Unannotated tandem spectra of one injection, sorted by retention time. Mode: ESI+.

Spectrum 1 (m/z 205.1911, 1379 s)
87.045 [1.00]
149.023 [0.67]
205.191 [0.20]
57.071 [0.09]
184.924 [0.06]
146.004 [0.04]
103.092 [0.04]

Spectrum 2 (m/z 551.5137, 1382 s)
71.035 [1.00]
478.424 [0.75]
488.350 [0.46]
506.357 [0.34]
495.266 [0.15]
422.363 [0.13]
408.385 [0.12]
225.042 [0.10]
158.165 [0.09]
54.982 [0.09]
142.173 [0.08]

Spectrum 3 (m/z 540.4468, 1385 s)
540.449 [1.00]
71.000 [0.39]
327.201 [0.20]
523.418 [0.06]
349.194 [0.03]

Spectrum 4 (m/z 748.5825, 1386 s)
607.566 [1.00]
748.589 [0.80]
723.435 [0.13]
440.519 [0.08]
422.279 [0.07]
368.724 [0.07]
161.129 [0.07]
162.201 [0.07]

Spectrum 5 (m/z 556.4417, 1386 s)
556.442 [1.00]
71.029 [0.43]
371.229 [0.19]
539.418 [0.04]
333.031 [0.04]
517.363 [0.04]
258.790 [0.04]
354.900 [0.04]

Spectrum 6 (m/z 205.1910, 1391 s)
87.045 [1.00]
149.023 [0.55]
205.192 [0.26]
57.071 [0.05]

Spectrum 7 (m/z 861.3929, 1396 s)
861.401 [1.00]
825.420 [0.81]
71.073 [0.72]
71.069 [0.21]
723.568 [0.14]
624.495 [0.07]
572.573 [0.07]
495.537 [0.06]
114.986 [0.06]
198.154 [0.05]

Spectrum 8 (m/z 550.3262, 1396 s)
550.324 [1.00]
477.422 [0.70]
476.417 [0.21]
70.991 [0.19]
421.360 [0.11]
533.483 [0.06]
239.095 [0.05]
420.354 [0.03]
369.122 [0.03]

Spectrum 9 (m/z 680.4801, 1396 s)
663.455 [1.00]
71.035 [0.25]
71.031 [0.05]

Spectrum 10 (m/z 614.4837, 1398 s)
614.484 [1.00]
415.253 [0.15]
296.087 [0.05]
597.462 [0.04]
288.042 [0.04]
219.162 [0.03]

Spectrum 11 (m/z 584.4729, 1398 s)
584.478 [1.00]
71.056 [0.32]
71.052 [0.24]
371.229 [0.08]
255.054 [0.06]
466.759 [0.06]
352.350 [0.05]
328.710 [0.05]
460.435 [0.05]
351.940 [0.05]
62.080 [0.04]
169.817 [0.04]
62.077 [0.04]

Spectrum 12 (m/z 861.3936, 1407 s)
861.395 [1.00]
825.418 [0.74]
766.752 [0.08]
455.347 [0.08]
352.088 [0.07]
584.446 [0.07]
485.508 [0.07]
214.052 [0.06]
165.801 [0.05]

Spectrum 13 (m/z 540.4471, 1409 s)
540.449 [1.00]
70.996 [0.34]
327.201 [0.26]
71.000 [0.13]
523.421 [0.05]
368.414 [0.04]
344.697 [0.04]
473.171 [0.04]

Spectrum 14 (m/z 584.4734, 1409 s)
584.477 [1.00]
71.054 [0.77]
371.229 [0.11]
318.383 [0.07]
530.203 [0.06]
114.972 [0.06]
110.111 [0.05]
64.999 [0.05]
50.958 [0.05]
101.123 [0.05]
71.931 [0.05]

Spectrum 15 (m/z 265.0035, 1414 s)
265.003 [1.00]
256.003 [0.55]
241.988 [0.21]
260.974 [0.05]
165.210 [0.05]
114.948 [0.04]
53.063 [0.04]

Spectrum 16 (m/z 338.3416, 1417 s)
338.342 [1.00]
321.316 [0.19]
250.214 [0.06]
312.351 [0.05]
175.893 [0.04]
245.015 [0.04]
80.095 [0.04]

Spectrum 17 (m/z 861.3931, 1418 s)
861.397 [1.00]
825.418 [0.96]
723.471 [0.11]
745.471 [0.10]
249.977 [0.09]
814.592 [0.08]
683.050 [0.08]
447.497 [0.08]
243.141 [0.08]
259.286 [0.08]
159.160 [0.07]
160.947 [0.06]
154.842 [0.06]

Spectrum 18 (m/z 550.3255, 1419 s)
550.325 [1.00]
477.421 [0.72]
476.418 [0.17]
421.358 [0.15]
420.357 [0.08]
533.484 [0.07]
239.097 [0.03]

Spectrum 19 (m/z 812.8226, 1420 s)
812.823 [1.00]
71.091 [0.22]
71.087 [0.15]
723.701 [0.06]
448.852 [0.04]
615.125 [0.04]
396.181 [0.03]
112.847 [0.03]
133.861 [0.03]

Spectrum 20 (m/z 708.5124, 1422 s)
708.513 [1.00]
663.452 [0.29]
442.040 [0.02]
426.961 [0.02]
382.950 [0.02]
463.912 [0.02]
81.067 [0.01]

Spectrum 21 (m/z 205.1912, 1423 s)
87.045 [1.00]
149.024 [0.59]
70.983 [0.45]
70.987 [0.39]
205.193 [0.24]
188.165 [0.07]
76.911 [0.06]
57.071 [0.05]
86.016 [0.05]

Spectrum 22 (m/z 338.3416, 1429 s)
338.342 [1.00]
72.397 [0.19]
321.315 [0.16]
72.401 [0.05]
283.540 [0.05]
149.570 [0.04]
71.486 [0.04]
109.069 [0.04]
100.820 [0.04]
77.659 [0.04]
107.502 [0.04]

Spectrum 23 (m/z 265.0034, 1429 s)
265.004 [1.00]
256.003 [0.51]
241.988 [0.11]
223.976 [0.06]
222.097 [0.05]
237.995 [0.05]
100.890 [0.04]
148.018 [0.04]

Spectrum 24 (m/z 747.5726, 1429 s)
747.574 [1.00]
85.077 [0.14]
723.669 [0.11]
604.534 [0.10]
576.039 [0.09]
727.002 [0.09]
250.277 [0.08]
99.898 [0.07]
57.030 [0.07]

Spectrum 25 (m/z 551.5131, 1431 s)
478.425 [1.00]
488.353 [0.31]
506.365 [0.27]
414.470 [0.19]
104.984 [0.15]
82.879 [0.12]

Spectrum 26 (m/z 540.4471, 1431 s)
540.450 [1.00]
71.029 [0.59]
327.201 [0.25]
523.423 [0.09]
359.685 [0.05]
530.972 [0.05]
463.088 [0.05]
158.036 [0.04]
56.998 [0.04]
52.061 [0.04]

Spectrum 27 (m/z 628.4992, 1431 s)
628.499 [1.00]
371.101 [0.13]
500.733 [0.09]
355.711 [0.08]
190.887 [0.08]
607.991 [0.07]
250.179 [0.07]
189.988 [0.06]
55.061 [0.05]

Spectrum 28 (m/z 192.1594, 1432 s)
71.020 [1.00]
101.060 [0.12]
181.063 [0.08]
59.050 [0.08]
56.004 [0.05]

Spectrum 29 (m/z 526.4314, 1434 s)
526.432 [1.00]
327.201 [0.21]
509.406 [0.11]
471.517 [0.02]
436.771 [0.02]
213.146 [0.01]

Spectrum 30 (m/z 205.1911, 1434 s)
87.045 [1.00]
149.023 [0.79]
205.192 [0.28]
130.123 [0.08]
57.071 [0.06]
117.135 [0.05]
76.953 [0.04]

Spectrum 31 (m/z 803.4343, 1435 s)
767.458 [1.00]
803.438 [0.19]
71.936 [0.13]

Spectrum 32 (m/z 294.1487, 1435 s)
70.996 [1.00]
96.712 [0.16]
174.035 [0.13]
50.556 [0.08]
147.261 [0.07]
165.309 [0.06]
140.472 [0.06]
87.144 [0.05]

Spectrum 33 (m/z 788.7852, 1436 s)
771.759 [1.00]
723.687 [0.06]
307.309 [0.06]
223.258 [0.06]
761.518 [0.06]
173.217 [0.05]
190.212 [0.05]

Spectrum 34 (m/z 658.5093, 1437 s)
658.511 [1.00]
459.280 [0.11]
491.550 [0.08]
286.026 [0.08]
160.137 [0.08]
280.739 [0.07]
83.890 [0.06]

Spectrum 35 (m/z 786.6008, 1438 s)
786.602 [1.00]
71.098 [0.44]
184.074 [0.13]
71.095 [0.08]
137.882 [0.05]
749.885 [0.04]
551.665 [0.04]
193.178 [0.04]

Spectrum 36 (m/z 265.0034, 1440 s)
265.003 [1.00]
256.004 [0.35]
72.071 [0.27]
241.988 [0.19]
196.874 [0.05]
86.061 [0.04]

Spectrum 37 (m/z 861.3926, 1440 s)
861.393 [1.00]
825.419 [0.73]
745.477 [0.09]
283.153 [0.06]
98.101 [0.06]
273.073 [0.06]
201.974 [0.05]
136.108 [0.05]
146.937 [0.05]

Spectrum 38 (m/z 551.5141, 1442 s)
71.086 [1.00]
478.425 [0.55]
488.352 [0.42]
506.365 [0.31]
495.267 [0.20]
534.189 [0.12]
90.935 [0.10]
141.877 [0.10]
456.707 [0.10]
248.777 [0.10]
207.958 [0.09]

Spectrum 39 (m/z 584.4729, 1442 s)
584.479 [1.00]
71.054 [0.34]
71.058 [0.29]
371.228 [0.10]
455.678 [0.06]
64.065 [0.06]
466.695 [0.06]
164.973 [0.05]
332.839 [0.05]
92.043 [0.05]
92.101 [0.04]

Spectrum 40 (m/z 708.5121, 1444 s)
708.512 [1.00]
663.453 [0.34]
633.004 [0.02]
451.204 [0.02]
508.982 [0.02]
310.871 [0.02]
162.031 [0.02]
110.099 [0.01]
138.868 [0.01]

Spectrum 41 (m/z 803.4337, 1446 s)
767.458 [1.00]
803.433 [0.20]

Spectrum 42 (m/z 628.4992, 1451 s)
371.104 [1.00]
415.252 [0.68]
519.211 [0.55]
229.175 [0.52]
223.064 [0.51]
120.071 [0.46]
200.187 [0.44]

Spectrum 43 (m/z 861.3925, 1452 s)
861.396 [1.00]
825.417 [0.78]
723.622 [0.10]
745.475 [0.07]
695.706 [0.06]
422.332 [0.05]
287.917 [0.05]

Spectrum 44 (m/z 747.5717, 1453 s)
747.575 [1.00]
604.537 [0.43]
72.904 [0.14]
85.077 [0.12]
608.361 [0.11]
506.406 [0.10]
269.966 [0.09]
134.927 [0.09]
712.344 [0.09]
91.904 [0.08]
174.018 [0.08]

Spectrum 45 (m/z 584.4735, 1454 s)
584.478 [1.00]
70.994 [0.67]
371.228 [0.31]
196.769 [0.05]
75.058 [0.05]
96.965 [0.05]
141.980 [0.04]

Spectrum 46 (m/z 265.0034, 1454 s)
265.003 [1.00]
256.004 [0.46]
241.989 [0.08]
179.824 [0.05]
79.891 [0.05]

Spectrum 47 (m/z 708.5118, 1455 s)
708.513 [1.00]
663.454 [0.33]
363.119 [0.02]
207.205 [0.02]
63.952 [0.01]
58.892 [0.01]
59.998 [0.01]

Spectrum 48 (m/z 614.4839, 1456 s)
614.486 [1.00]
415.255 [0.07]
273.070 [0.04]
243.133 [0.04]
217.990 [0.03]
102.001 [0.03]

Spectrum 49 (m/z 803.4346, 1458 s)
767.457 [1.00]
803.437 [0.17]

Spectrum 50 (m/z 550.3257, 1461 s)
550.324 [1.00]
477.422 [0.66]
421.359 [0.19]
476.417 [0.17]
420.357 [0.07]
533.481 [0.06]
533.191 [0.03]

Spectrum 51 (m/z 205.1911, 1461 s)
87.045 [1.00]
149.023 [0.63]
205.192 [0.39]
188.165 [0.10]
57.071 [0.09]
162.964 [0.07]

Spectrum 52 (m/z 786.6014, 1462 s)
786.601 [1.00]
71.047 [0.47]
184.074 [0.20]
71.043 [0.19]
723.458 [0.07]
723.353 [0.06]
145.179 [0.05]
365.012 [0.05]
594.993 [0.05]
649.178 [0.05]
55.978 [0.04]

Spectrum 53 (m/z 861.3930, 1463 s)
861.397 [1.00]
825.416 [0.88]
723.526 [0.09]
745.474 [0.08]
448.228 [0.07]
105.052 [0.05]
180.001 [0.05]
109.918 [0.05]

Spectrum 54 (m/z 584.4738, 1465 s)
584.478 [1.00]
371.229 [0.10]
336.310 [0.05]
127.998 [0.05]
71.939 [0.05]
262.933 [0.04]
66.024 [0.04]
59.969 [0.04]

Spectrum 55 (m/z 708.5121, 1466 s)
708.512 [1.00]
663.452 [0.33]
361.436 [0.02]
520.270 [0.02]
139.962 [0.02]
209.964 [0.02]
169.195 [0.01]

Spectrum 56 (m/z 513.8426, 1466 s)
71.012 [1.00]
489.809 [0.98]
471.799 [0.81]
453.784 [0.10]
503.859 [0.10]
345.160 [0.08]
104.080 [0.07]
78.112 [0.05]

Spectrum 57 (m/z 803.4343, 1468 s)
767.458 [1.00]
803.430 [0.19]
71.185 [0.17]

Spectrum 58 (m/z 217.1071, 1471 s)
217.107 [1.00]
173.081 [0.81]
155.070 [0.35]
111.044 [0.22]
199.096 [0.12]
129.055 [0.10]
89.061 [0.09]

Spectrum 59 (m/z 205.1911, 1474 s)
87.045 [1.00]
149.024 [0.67]
205.192 [0.30]
57.071 [0.11]
188.165 [0.10]
101.060 [0.06]
64.038 [0.05]

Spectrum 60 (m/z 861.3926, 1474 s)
861.396 [1.00]
825.419 [0.80]
745.469 [0.08]
723.538 [0.08]
465.862 [0.06]
634.307 [0.06]
632.388 [0.06]
659.772 [0.05]
761.914 [0.05]
311.722 [0.05]

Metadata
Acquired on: Q Exactive
Run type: standard
Material: lipid standard mix
Project: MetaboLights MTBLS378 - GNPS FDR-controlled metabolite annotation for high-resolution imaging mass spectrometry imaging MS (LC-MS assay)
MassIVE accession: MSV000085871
